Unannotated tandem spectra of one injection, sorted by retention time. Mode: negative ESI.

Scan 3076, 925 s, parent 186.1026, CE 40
peak_mz	I
116.9942	7.5
145.0763	7.0
158.8917	3.8
170.0713	17.6
177.9282	3.9
186.1028	100.0

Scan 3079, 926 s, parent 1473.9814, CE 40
peak_mz	I
152.9947	42.3
279.2325	77.4
281.2483	11.8
303.2328	4.5
305.2484	6.8
415.2266	22.7
433.2357	6.7
695.4680	17.2
697.4834	18.3
719.4678	17.4
721.4833	17.4
1473.9825	100.0

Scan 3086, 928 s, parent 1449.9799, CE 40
peak_mz	I
152.9947	41.7
279.2325	90.8
281.2484	17.9
415.2266	25.9
433.2365	7.2
695.4677	35.7
697.4831	35.2
831.4606	3.9
833.4763	3.9
1449.9822	100.0

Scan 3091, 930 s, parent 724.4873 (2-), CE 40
peak_mz	I
152.9947	17.0
279.2324	100.0
280.2361	8.8
281.2484	39.8
415.2266	19.8

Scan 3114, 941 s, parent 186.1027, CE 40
peak_mz	I
70.0605	3.1
92.9942	3.1
125.0961	5.3
143.9113	2.9
145.0763	3.3
158.8923	3.5
170.0715	16.2
184.0424	3.2
186.1026	100.0

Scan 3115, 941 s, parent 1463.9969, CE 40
peak_mz	I
152.9947	42.6
279.2328	86.2
295.2640	16.2
415.2266	20.5
433.2361	6.3
695.4674	27.2
697.4850	4.2
709.4851	4.6
711.4990	25.6
1463.9985	100.0

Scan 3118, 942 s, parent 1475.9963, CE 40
peak_mz	I
152.9947	39.4
279.2326	73.7
281.2480	9.3
305.2481	5.6
307.2636	9.8
415.2265	22.3
433.2357	6.2
695.4670	23.6
697.4825	13.0
721.4830	11.4
723.4991	23.2
1475.9967	100.0

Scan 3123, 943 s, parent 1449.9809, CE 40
peak_mz	I
152.9947	40.1
279.2325	80.4
280.2360	3.9
281.2484	17.2
415.2266	22.6
417.2414	3.3
433.2359	5.5
695.4672	31.0
696.4699	4.3
697.4827	30.5
1449.9810	100.0

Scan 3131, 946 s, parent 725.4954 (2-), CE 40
peak_mz	I
152.9948	20.6
279.2328	80.7
280.2363	9.3
281.2483	100.0
282.2525	6.9
415.2267	20.1
416.2281	4.3
417.2420	10.8
1169.7468	8.6

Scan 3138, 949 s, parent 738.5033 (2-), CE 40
peak_mz	I
152.9948	22.1
279.2327	100.0
280.2362	11.8
281.2483	44.8
282.2525	4.1
307.2642	42.3
309.2808	13.8
415.2268	23.1
1169.7405	5.2

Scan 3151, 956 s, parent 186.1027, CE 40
peak_mz	I
69.0739	4.9
69.0772	4.7
91.0029	3.1
92.9946	3.4
99.9247	3.1
115.9193	7.5
116.9940	6.1
125.0954	3.7
142.8967	5.4
145.0758	3.2
166.9923	3.2
170.0713	17.3
184.0424	3.6
186.1029	100.0

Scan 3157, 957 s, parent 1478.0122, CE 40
peak_mz	I
152.9947	35.2
279.2326	67.1
281.2483	12.3
307.2642	8.6
309.2794	7.4
415.2265	17.0
433.2375	5.5
695.4674	15.0
697.4833	15.7
723.4990	15.9
725.5149	15.4
1478.0132	100.0

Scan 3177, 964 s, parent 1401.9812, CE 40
peak_mz	I
96.9681	3.6
152.9948	39.8
255.2331	83.8
279.2326	15.5
281.2485	19.1
391.2269	16.0
409.2383	5.6
671.4688	28.2
673.4830	29.0
1401.9806	100.0

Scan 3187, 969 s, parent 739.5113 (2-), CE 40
peak_mz	I
142.7992	5.5
147.1058	6.7
152.9946	25.3
279.2327	100.0
280.2378	7.0
281.2484	82.2
282.2536	6.5
307.2640	14.0
309.2796	47.7
401.9889	7.0
415.2273	22.8
417.2382	7.3
744.3549	7.0
1152.2800	7.9

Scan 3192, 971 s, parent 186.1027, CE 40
peak_mz	I
61.9867	5.0
70.0582	3.5
99.9242	5.7
115.9196	30.2
116.9943	3.6
145.0758	5.2
158.8923	7.6
162.9317	3.4
166.9918	4.0
170.0718	20.1
184.0430	5.5
186.1028	100.0

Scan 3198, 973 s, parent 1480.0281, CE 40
peak_mz	I
152.9947	38.6
279.2326	56.2
281.2482	19.4
307.2650	4.6
309.2795	13.6
311.2949	4.0
415.2262	14.7
417.2424	5.2
695.4684	5.1
697.4824	19.4
723.5040	4.1
725.5140	17.2
727.5316	5.4
1480.0270	100.0

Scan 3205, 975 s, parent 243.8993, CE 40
peak_mz	I
61.9868	100.0
115.9194	47.1
158.9745	8.2
197.9058	20.1
243.8998	22.6

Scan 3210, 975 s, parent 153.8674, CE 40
peak_mz	I
58.3120	1.3
61.9868	2.9
84.1968	1.2
92.7410	1.3
109.3855	1.4
153.8676	100.0

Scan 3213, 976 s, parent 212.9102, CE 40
peak_mz	I
68.9940	4.6
112.9841	4.5
118.9229	100.0
212.9104	25.9

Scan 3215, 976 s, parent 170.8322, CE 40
peak_mz	I
61.9868	18.6
92.9943	8.5
104.9946	10.8
109.9039	1.7
120.9895	6.4
124.8930	3.3
126.8796	2.6
127.0752	2.9
142.9910	9.7
151.0007	2.1
168.1018	1.8
170.8323	100.0

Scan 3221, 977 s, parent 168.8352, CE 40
peak_mz	I
92.9945	3.8
100.9661	2.9
115.9197	3.6
120.9892	5.6
125.0957	11.0
128.9946	9.9
134.8645	4.2
140.9957	2.3
149.0003	4.0
168.8353	100.0

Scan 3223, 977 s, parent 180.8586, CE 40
peak_mz	I
68.9942	3.8
79.9556	1.7
92.9923	2.5
94.9925	1.4
96.9585	2.9
99.9242	2.1
132.9891	2.4
136.9821	2.5
139.0748	2.0
140.9950	1.7
160.9849	1.9
161.0007	2.0
164.8880	2.1
180.8582	100.0

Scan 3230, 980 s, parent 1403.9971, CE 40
peak_mz	I
96.9679	4.6
152.9947	41.4
255.2332	84.3
281.2484	33.7
391.2269	19.2
409.2374	3.6
417.2414	5.0
673.4830	59.2
729.5133	5.0
809.4730	5.0
1403.9962	100.0

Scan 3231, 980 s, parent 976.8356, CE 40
peak_mz	I
119.0952	10.5
283.2431	21.9
327.2332	100.0
687.7436	12.5
762.4781	14.8

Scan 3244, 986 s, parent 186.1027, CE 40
peak_mz	I
61.9869	11.8
99.9246	6.0
100.9447	7.4
115.9193	100.0
116.9198	5.5
116.9944	5.7
158.8921	5.6
166.9922	4.0
170.0717	14.6
184.0432	4.2
186.1029	72.8

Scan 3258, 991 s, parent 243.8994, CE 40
peak_mz	I
61.9868	100.0
115.9194	29.9
158.9745	5.6
197.9058	22.4
243.8999	24.5

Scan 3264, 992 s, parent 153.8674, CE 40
peak_mz	I
52.0651	0.9
61.9868	2.6
99.9390	1.0
153.8676	100.0

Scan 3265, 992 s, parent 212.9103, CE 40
peak_mz	I
118.9229	100.0
192.9898	7.1
212.9106	23.2

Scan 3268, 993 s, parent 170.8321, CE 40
peak_mz	I
61.9868	25.2
92.9943	9.9
95.9849	1.7
102.9987	2.6
104.9944	12.8
120.9893	5.1
124.8934	3.9
127.0750	2.8
130.9938	2.2
142.9916	8.7
151.0001	2.5
170.8324	100.0

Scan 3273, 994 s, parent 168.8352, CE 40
peak_mz	I
53.0374	1.7
70.9921	1.7
71.1026	1.8
92.9944	4.6
100.9657	1.9
115.9191	4.0
120.9898	3.2
125.0959	6.5
128.8700	2.3
128.9942	5.0
134.8641	1.8
148.9841	2.5
149.0019	2.7
168.8353	100.0

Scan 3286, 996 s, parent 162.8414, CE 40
peak_mz	I
61.9867	5.3
91.0176	9.5
92.9943	30.5
94.9934	4.8
116.9195	100.0
118.9913	17.7
119.0491	4.5
142.9241	4.3
142.9917	18.7
162.8415	81.7

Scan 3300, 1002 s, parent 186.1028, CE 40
peak_mz	I
61.9868	13.8
99.9244	5.9
100.9447	6.1
115.9194	100.0
116.9194	4.3
127.8885	6.2
170.0714	7.0
186.1028	38.6

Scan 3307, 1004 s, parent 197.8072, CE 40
peak_mz	I
61.9868	100.0
103.9752	5.8
112.9841	4.5
160.8413	14.5
162.8382	47.0
197.8073	23.9

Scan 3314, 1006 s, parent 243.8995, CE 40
peak_mz	I
61.9868	100.0
115.9194	16.7
197.9058	21.1
243.8999	23.1

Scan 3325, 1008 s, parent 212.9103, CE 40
peak_mz	I
118.9229	100.0
192.9899	6.8
212.9105	26.8

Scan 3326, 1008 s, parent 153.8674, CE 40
peak_mz	I
53.9543	1.5
61.9866	2.8
83.0139	1.4
153.8676	100.0

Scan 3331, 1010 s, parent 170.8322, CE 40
peak_mz	I
59.0124	1.9
61.9868	22.5
92.9942	11.4
102.9989	2.1
104.9944	10.3
120.9893	4.5
127.0747	3.2
142.9911	10.6
144.0190	2.7
153.0912	2.1
170.8324	100.0

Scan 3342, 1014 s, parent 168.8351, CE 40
peak_mz	I
92.9943	3.1
100.9661	2.6
115.9191	5.1
125.0959	6.6
128.9946	4.0
134.8641	3.2
140.9967	1.7
141.0920	2.7
148.9841	2.0
149.0012	2.1
168.8353	100.0

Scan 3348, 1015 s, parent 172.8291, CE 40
peak_mz	I
59.0124	3.0
61.9869	26.4
85.0278	2.8
87.0072	3.7
104.9944	4.4
111.0436	2.8
111.0800	10.9
126.8891	3.9
128.8799	3.7
129.0541	3.0
129.0910	2.9
132.9891	5.2
152.9955	4.4
172.8299	100.0

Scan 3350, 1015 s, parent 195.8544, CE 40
peak_mz	I
61.9868	100.0
149.8572	11.4
160.8412	55.7
195.8543	6.7

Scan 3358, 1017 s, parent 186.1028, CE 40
peak_mz	I
61.9868	13.4
99.9244	5.6
100.9446	6.2
115.9194	100.0
116.9194	5.5
127.8880	5.5
170.0718	5.2
186.1029	30.2

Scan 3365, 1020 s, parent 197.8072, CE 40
peak_mz	I
61.9868	100.0
103.9750	5.7
160.8411	36.1
162.8382	95.0
197.8074	54.4

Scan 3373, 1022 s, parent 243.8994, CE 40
peak_mz	I
61.9868	100.0
115.9193	13.2
197.9058	19.1
243.8998	20.9

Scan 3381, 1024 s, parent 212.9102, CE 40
peak_mz	I
68.9940	4.4
112.9842	4.6
118.9229	100.0
192.9897	4.3
212.9106	22.1

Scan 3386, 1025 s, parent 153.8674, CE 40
peak_mz	I
63.3000	1.0
100.7627	1.1
101.9618	1.0
116.5948	1.2
153.8676	100.0

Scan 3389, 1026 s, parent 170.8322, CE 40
peak_mz	I
61.9869	24.4
82.9926	2.2
92.9942	8.1
102.9983	2.4
104.9945	14.5
111.0037	2.1
120.9893	2.2
124.8932	2.9
125.8904	2.2
127.0751	2.5
130.9933	2.3
142.9913	6.4
150.9999	1.9
170.8324	100.0

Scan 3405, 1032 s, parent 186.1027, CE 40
peak_mz	I
61.9869	14.4
99.9243	7.1
100.9447	6.0
115.9193	100.0
116.9270	4.2
170.0718	10.0
184.0430	4.1
186.1025	54.0

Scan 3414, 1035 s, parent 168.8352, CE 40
peak_mz	I
71.0122	2.3
92.9942	4.5
115.9193	4.3
120.9894	5.9
125.0594	2.2
125.0960	6.5
128.9945	5.2
134.8639	2.8
148.9845	5.2
168.8352	100.0

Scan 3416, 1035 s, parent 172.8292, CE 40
peak_mz	I
59.0123	3.1
61.9869	22.2
83.0488	4.4
87.0070	3.4
104.9945	6.8
111.0438	3.5
111.0802	11.0
126.8897	2.6
127.8720	6.4
128.8794	2.9
129.0910	3.9
132.9893	5.7
152.9955	6.3
172.8298	100.0

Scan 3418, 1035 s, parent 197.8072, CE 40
peak_mz	I
61.9868	70.6
103.9753	4.6
160.8411	38.3
162.8382	100.0
197.8074	49.1

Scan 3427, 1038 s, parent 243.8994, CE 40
peak_mz	I
61.9868	100.0
115.9194	12.1
197.9058	20.3
243.8998	22.8

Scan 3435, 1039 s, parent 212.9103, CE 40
peak_mz	I
68.9943	5.8
112.9842	4.5
118.9229	100.0
192.9902	6.4
212.9106	27.3

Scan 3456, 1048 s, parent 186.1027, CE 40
peak_mz	I
61.9867	17.4
99.9241	10.1
100.9445	5.5
115.9193	98.8
116.9196	6.0
116.9270	4.3
116.9944	6.6
125.0961	5.2
127.8873	4.2
145.0760	5.1
158.8919	5.8
170.0713	27.2
184.0430	7.6
186.1028	100.0

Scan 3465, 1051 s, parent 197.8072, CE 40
peak_mz	I
61.9868	41.0
160.8412	33.7
162.8382	100.0
197.8074	48.5

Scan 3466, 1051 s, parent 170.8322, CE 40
peak_mz	I
61.9868	29.5
73.9138	2.2
82.9919	2.4
92.9941	9.0
104.9943	18.0
124.8934	3.9
125.8911	2.4
126.8803	2.3
127.0753	3.2
130.9936	3.6
142.9915	6.9
170.8323	100.0

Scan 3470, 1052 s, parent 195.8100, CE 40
peak_mz	I
61.9868	20.4
160.8411	100.0
195.8103	38.1

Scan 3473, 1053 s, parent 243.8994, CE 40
peak_mz	I
61.9868	100.0
115.9194	12.4
197.9058	21.5
243.8998	24.9

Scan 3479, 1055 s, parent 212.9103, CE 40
peak_mz	I
68.9942	5.0
112.9842	4.9
118.9229	100.0
192.9903	5.0
212.9107	23.6

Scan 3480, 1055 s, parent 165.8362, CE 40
peak_mz	I
53.9707	1.8
89.9241	7.2
122.0598	2.6
165.8364	100.0

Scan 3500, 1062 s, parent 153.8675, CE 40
peak_mz	I
57.1983	1.3
61.9867	2.5
63.6756	1.2
131.3203	1.4
153.8675	100.0

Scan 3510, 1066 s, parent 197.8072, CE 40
peak_mz	I
61.9868	20.0
160.8411	37.5
162.8381	100.0
197.8073	56.0

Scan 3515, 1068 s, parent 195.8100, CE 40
peak_mz	I
61.9868	9.8
160.8411	100.0
195.8103	35.3

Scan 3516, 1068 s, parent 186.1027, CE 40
peak_mz	I
61.9868	15.9
92.9937	4.9
99.9242	11.9
100.9446	7.5
115.9194	92.5
116.9939	5.9
158.8923	8.7
170.0713	16.2
184.0430	13.8
186.1027	100.0

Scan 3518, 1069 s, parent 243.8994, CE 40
peak_mz	I
61.9868	100.0
115.9194	13.2
197.9058	21.6
243.8998	23.9

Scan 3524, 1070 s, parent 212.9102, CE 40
peak_mz	I
112.9843	4.4
118.9229	100.0
192.9896	6.3
212.9105	27.6

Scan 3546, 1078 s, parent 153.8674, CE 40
peak_mz	I
61.9867	1.8
118.8982	1.6
153.8676	100.0

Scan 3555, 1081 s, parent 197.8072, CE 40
peak_mz	I
61.9868	9.4
160.8412	36.5
162.8382	100.0
197.8074	52.1

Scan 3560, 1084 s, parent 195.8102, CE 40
peak_mz	I
61.9868	4.5
160.8411	100.0
195.8103	40.5

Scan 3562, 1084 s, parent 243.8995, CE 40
peak_mz	I
61.9868	100.0
115.9193	16.0
197.9058	20.8
243.8998	23.7

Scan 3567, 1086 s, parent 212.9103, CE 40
peak_mz	I
68.9941	5.8
118.9229	100.0
192.9897	6.0
212.9104	22.9

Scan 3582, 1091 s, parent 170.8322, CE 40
peak_mz	I
61.9869	16.6
92.9941	7.7
104.9944	15.7
120.9896	2.5
127.0754	3.1
129.9777	2.1
130.9938	3.9
142.9913	9.3
170.8324	100.0

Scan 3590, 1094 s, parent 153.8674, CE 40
peak_mz	I
131.8387	1.3
135.1035	1.5
153.8676	100.0

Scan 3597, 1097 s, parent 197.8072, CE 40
peak_mz	I
61.9868	6.4
160.8412	37.1
162.8382	100.0
197.8074	46.7

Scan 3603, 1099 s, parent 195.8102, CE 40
peak_mz	I
160.8412	100.0
195.8104	38.3

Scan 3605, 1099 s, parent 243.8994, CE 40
peak_mz	I
61.9868	100.0
115.9194	24.8
197.9058	20.0
243.8998	23.3

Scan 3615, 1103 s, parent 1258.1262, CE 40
peak_mz	I
167.1065	0.6
183.1017	2.4
235.1709	0.5
268.1696	0.9
1258.1265	100.0

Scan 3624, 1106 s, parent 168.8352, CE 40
peak_mz	I
50.0303	2.1
54.9750	2.2
92.9946	2.6
97.0647	2.6
97.0704	2.2
120.9889	5.5
125.0592	3.7
125.0960	10.8
128.9946	5.0
134.8639	4.1
148.9845	3.1
168.8353	100.0

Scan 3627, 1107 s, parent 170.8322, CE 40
peak_mz	I
58.0873	2.1
61.9868	15.0
68.9942	2.5
69.9133	2.2
92.9943	9.4
104.9946	11.4
111.0799	2.9
124.8933	3.2
127.0754	3.7
130.1704	2.3
141.1094	2.4
142.9913	8.5
151.0002	2.3
170.8324	100.0

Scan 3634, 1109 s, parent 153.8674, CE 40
peak_mz	I
101.8897	1.0
118.8984	1.7
120.1398	1.0
153.8677	100.0

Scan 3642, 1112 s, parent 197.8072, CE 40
peak_mz	I
160.8411	37.8
162.8381	100.0
197.8074	56.0

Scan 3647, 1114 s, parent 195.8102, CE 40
peak_mz	I
160.8411	100.0
195.8103	39.4

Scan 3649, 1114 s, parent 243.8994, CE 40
peak_mz	I
61.9868	100.0
115.9193	43.9
158.9745	8.0
197.9058	20.3
243.8997	24.4

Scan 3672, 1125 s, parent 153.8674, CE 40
peak_mz	I
56.8996	1.1
68.7197	1.3
83.2436	1.2
124.3519	1.4
133.9133	1.2
153.8676	100.0

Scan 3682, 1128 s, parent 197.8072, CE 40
peak_mz	I
160.8412	37.8
162.8382	100.0
197.8074	56.0

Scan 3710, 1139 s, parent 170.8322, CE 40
peak_mz	I
68.9938	1.6
70.0409	1.3
82.9923	2.0
92.9945	7.2
102.9984	2.0
104.1061	1.4
104.9945	12.9
107.9482	1.5
120.9893	4.0
126.8798	1.8
127.0754	1.7
142.9913	7.4
150.9995	1.7
170.8324	100.0

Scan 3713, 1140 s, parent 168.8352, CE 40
peak_mz	I
77.0955	5.5
89.0605	5.9
92.9943	28.4
115.9193	11.1
120.9892	27.2
125.0600	5.9
125.0959	23.9
128.9941	27.7
140.9957	6.7
148.9845	17.3
149.0009	13.1
168.8353	100.0

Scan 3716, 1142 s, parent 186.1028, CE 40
peak_mz	I
70.0623	4.5
92.9940	3.9
97.9299	3.7
99.9243	10.5
115.9195	20.4
116.9951	5.4
125.0960	6.3
127.8882	7.7
142.8970	7.8
145.0757	6.6
158.8922	5.0
170.0713	19.9
184.0433	3.6
186.1029	100.0

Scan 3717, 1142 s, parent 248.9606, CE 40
peak_mz	I
68.9943	8.2
112.9843	100.0
116.9948	5.5
154.9725	6.0
161.0018	5.5
164.9960	5.2
188.9965	6.2
209.0029	6.7
228.9905	12.0

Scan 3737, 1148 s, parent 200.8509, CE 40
peak_mz	I
99.9243	100.0

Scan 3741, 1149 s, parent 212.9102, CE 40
peak_mz	I
68.9942	5.4
112.9841	4.7
118.9229	100.0
192.9908	4.9
212.9107	26.5

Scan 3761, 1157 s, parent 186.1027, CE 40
peak_mz	I
61.9867	4.7
70.0650	3.0
99.9244	42.3
100.9243	5.9
101.9227	5.8
101.9288	3.4
115.9194	37.2
116.9192	3.0
127.8879	4.5
142.8972	7.5
145.0757	7.4
158.8918	4.7
170.0715	19.4
186.1028	100.0

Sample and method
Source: Mus musculus
Mass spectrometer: Thermo Q Exactive Plus Orbitrap
This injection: method: negative ion mode, reversed phase C18; treatment: sham surgery (control); material: heart; time: 3 days post-surgery; genotype: Fgf21 floxed control (wild type); sample source: Heart
Study: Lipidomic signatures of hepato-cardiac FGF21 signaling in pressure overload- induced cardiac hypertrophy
